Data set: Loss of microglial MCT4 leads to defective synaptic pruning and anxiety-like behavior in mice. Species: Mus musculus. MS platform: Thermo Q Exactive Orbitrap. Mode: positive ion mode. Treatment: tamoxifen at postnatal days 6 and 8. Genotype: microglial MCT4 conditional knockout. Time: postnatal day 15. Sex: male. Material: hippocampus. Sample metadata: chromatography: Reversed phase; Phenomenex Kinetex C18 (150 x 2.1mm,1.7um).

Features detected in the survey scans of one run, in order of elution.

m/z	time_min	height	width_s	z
366.373	3.02	5.1e4	3	1
284.295	3.02	4.2e4	2	-
110.020	3.03	5.4e4	5	-
84.058	3.03	1.9e4	2	-
73.029	3.03	1.5e4	12	-
112.021	3.03	4.5e3	3	-
100.076	3.03	4.4e3	3	-
87.398	3.03	3.3e3	4	-
84.731	3.03	3.1e3	4	-
228.232	3.03	2.6e3	24	-
152.057	3.03	1.7e3	5	-
384.348	3.04	1.4e4	4	1
296.295	3.04	8.6e3	2	-
89.507	3.04	4.6e3	3	-
179.093	3.05	1.2e4	3	-
338.342	3.05	7.7e3	6	1
328.321	3.05	3.5e3	2	-
94.053	3.05	3.3e3	3	-
409.256	3.05	1.5e3	7	-
527.297	3.07	2.1e3	8	-
482.325	3.07	1.6e3	6	-
429.271	3.07	1.3e3	6	-
207.124	3.07	6.9e3	16	-
730.594	3.07	6.4e3	10	-
629.196	3.07	3.0e3	2	-
781.593	3.07	2.4e3	10	-
113.964	3.07	1.7e3	8	-
172.957	3.07	1.5e3	11	-
774.602	3.07	1.4e3	4	-
104.107	3.08	7.6e4	7	-
111.519	3.08	3.6e4	3	-
84.057	3.08	1.6e4	3	-
274.873	3.08	8.1e3	6	-
290.847	3.08	5.8e3	4	-
172.153	3.08	4.6e3	13	-
118.123	3.08	4.2e3	6	-
93.057	3.08	3.3e3	8	-
358.835	3.08	2.8e3	4	-
116.071	3.08	2.7e3	7	-
120.081	3.08	2.6e3	3	-
105.039	3.08	2.6e3	5	-
86.060	3.08	2.2e3	15	-
171.094	3.08	2.1e3	38	-
794.605	3.08	2.1e3	10	-
510.784	3.08	2.0e3	2	-
137.071	3.08	1.9e3	5	-
130.087	3.08	1.7e3	11	-
101.071	3.09	5.3e5	12	-
170.097	3.09	3.9e5	67	1
124.087	3.09	1.8e5	12	-
153.139	3.09	1.4e5	10	-
69.045	3.09	1.3e5	5	-
84.508	3.09	4.1e4	6	-
79.990	3.09	2.9e4	4	-
74.097	3.09	2.0e4	3	-
105.954	3.09	1.4e4	10	-
136.022	3.09	1.2e4	25	-
213.147	3.09	1.1e4	74	-
102.066	3.09	8.8e3	8	-
762.509	3.09	8.7e3	11	1
90.065	3.09	7.6e3	6	-
136.062	3.09	7.4e3	26	-
114.091	3.09	6.8e3	10	-
145.979	3.09	6.3e3	6	-
89.617	3.09	5.7e3	6	-
89.507	3.09	5.2e3	5	-
399.326	3.09	5.1e3	3	-
102.068	3.09	5.0e3	11	-
199.181	3.09	4.8e3	43	-
89.841	3.09	4.6e3	10	-
81.617	3.09	4.6e3	7	-
84.284	3.09	4.4e3	4	-
81.505	3.09	4.1e3	6	-
87.399	3.09	4.0e3	4	-
84.731	3.09	4.0e3	3	-
138.058	3.09	3.1e3	11	-
89.729	3.09	2.9e3	6	-
276.872	3.09	2.6e3	3	-
85.393	3.09	2.6e3	9	-
89.953	3.09	2.5e3	7	-
148.061	3.09	2.3e3	14	-
454.293	3.09	2.3e3	7	-
78.503	3.09	2.2e3	5	-
234.170	3.09	2.1e3	27	-
719.578	3.09	2.0e3	4	-
720.553	3.09	2.0e3	4	-
87.510	3.09	1.9e3	9	-
180.022	3.09	1.8e3	8	-
272.258	3.09	1.8e3	10	-
332.332	3.09	1.6e3	3	-
87.174	3.09	1.6e3	10	-
750.542	3.09	1.5e3	4	-
420.249	3.09	1.5e3	6	-
65.019	3.09	1.5e3	3	-
92.732	3.09	1.5e3	15	-
302.215	3.09	1.3e3	3	-
523.359	3.10	3.9e3	10	-
760.643	3.10	3.8e3	13	-
679.511	3.10	2.5e3	7	-
226.159	3.10	2.5e3	45	-
178.159	3.10	2.5e3	5	-
839.635	3.10	2.4e3	7	-
508.304	3.10	2.2e3	7	-
103.075	3.10	1.8e3	6	-
525.375	3.10	1.7e3	5	-
87.622	3.10	1.5e3	13	-
158.964	3.10	1.4e3	4	-
165.114	3.10	1.3e3	5	-
788.523	3.11	4.1e3	10	1
643.588	3.11	3.6e3	8	1
666.604	3.12	4.9e3	8	-
686.202	3.12	4.4e3	9	-
84.731	3.12	4.3e3	3	-
87.399	3.12	4.2e3	4	-
89.729	3.12	2.7e3	3	-
381.330	3.12	2.2e3	10	-
211.123	3.12	1.9e3	15	-
133.064	3.12	1.6e3	6	-
120.026	3.12	1.5e3	5	-
221.994	3.12	1.4e3	7	-
419.250	3.12	1.4e3	4	-
81.045	3.13	1.1e5	2	-
113.071	3.13	7.3e4	6	-
114.066	3.13	6.1e4	5	1
100.063	3.13	5.0e4	4	1
140.082	3.13	4.9e4	3	-
85.040	3.13	4.4e4	4	-
99.055	3.13	3.6e4	3	-
74.071	3.13	2.6e4	3	-
102.074	3.13	2.3e4	13	-
95.060	3.13	1.7e4	2	-
71.061	3.13	1.6e4	4	-
179.093	3.13	1.5e4	2	-
84.057	3.13	1.4e4	6	-
98.071	3.13	1.3e4	3	-
80.050	3.13	8.6e3	14	-
117.066	3.13	7.6e3	3	-
72.045	3.13	7.0e3	4	-
120.056	3.13	6.2e3	3	-
75.055	3.13	4.3e3	3	-
148.087	3.13	3.9e3	5	-
125.084	3.13	2.1e3	10	-
149.082	3.13	1.9e3	3	-
126.066	3.13	1.9e3	7	-
152.022	3.13	4.7e3	7	-
432.764	3.13	2.3e3	6	-
83.067	3.13	2.1e3	13	-
370.368	3.13	2.0e3	7	-
365.321	3.14	9.9e3	2	-
78.503	3.14	1.6e3	4	-
522.356	3.15	1.3e4	10	-
367.337	3.15	5.4e3	4	-
732.609	3.15	4.6e3	14	-
510.784	3.15	3.1e3	2	-
213.983	3.15	2.6e3	8	-
667.607	3.15	1.8e3	20	-
146.981	3.16	5.0e5	7	-
103.955	3.16	3.3e4	9	-
684.203	3.16	7.8e3	13	-
381.316	3.16	5.3e3	3	-
90.177	3.16	3.3e3	6	-
73.029	3.17	9.9e3	9	-
187.127	3.17	7.4e3	23	-
120.048	3.17	6.3e3	9	-
120.011	3.17	2.3e3	5	-
119.090	3.17	2.0e3	5	-
228.008	3.17	2.0e3	7	-
89.729	3.17	1.9e3	15	-
141.066	3.17	1.9e3	4	-
687.202	3.17	1.8e3	7	-
167.093	3.17	1.7e3	4	-
224.128	3.17	1.4e3	9	-
330.337	3.17	1.3e3	4	-
105.042	3.18	3.7e5	3	-
319.263	3.18	9.9e3	2	-
104.071	3.18	3.6e3	10	-
69.045	3.19	1.9e5	7	-
118.086	3.20	2.6e4	5	-
800.546	3.20	6.6e3	2	-
385.347	3.20	6.5e3	2	-
685.204	3.20	5.5e3	11	-
290.269	3.20	5.5e3	11	-
89.507	3.20	3.3e3	3	-
847.544	3.20	2.7e3	6	-
87.398	3.20	2.2e3	3	-
91.006	3.20	2.2e3	10	-
409.384	3.20	1.5e3	4	-
101.071	3.21	3.4e5	8	-
113.071	3.21	8.3e4	4	-
84.044	3.21	4.9e4	14	-
132.077	3.21	3.1e4	16	-
138.058	3.21	7.4e3	5	-
110.060	3.21	5.7e3	4	-
202.159	3.21	2.2e3	9	-
127.050	3.21	1.9e3	4	-
480.309	3.21	1.7e3	13	-
105.047	3.22	3.5e3	2	-
125.083	3.22	1.5e3	8	-
144.990	3.23	3.6e3	3	-
551.632	3.23	1.8e3	4	-
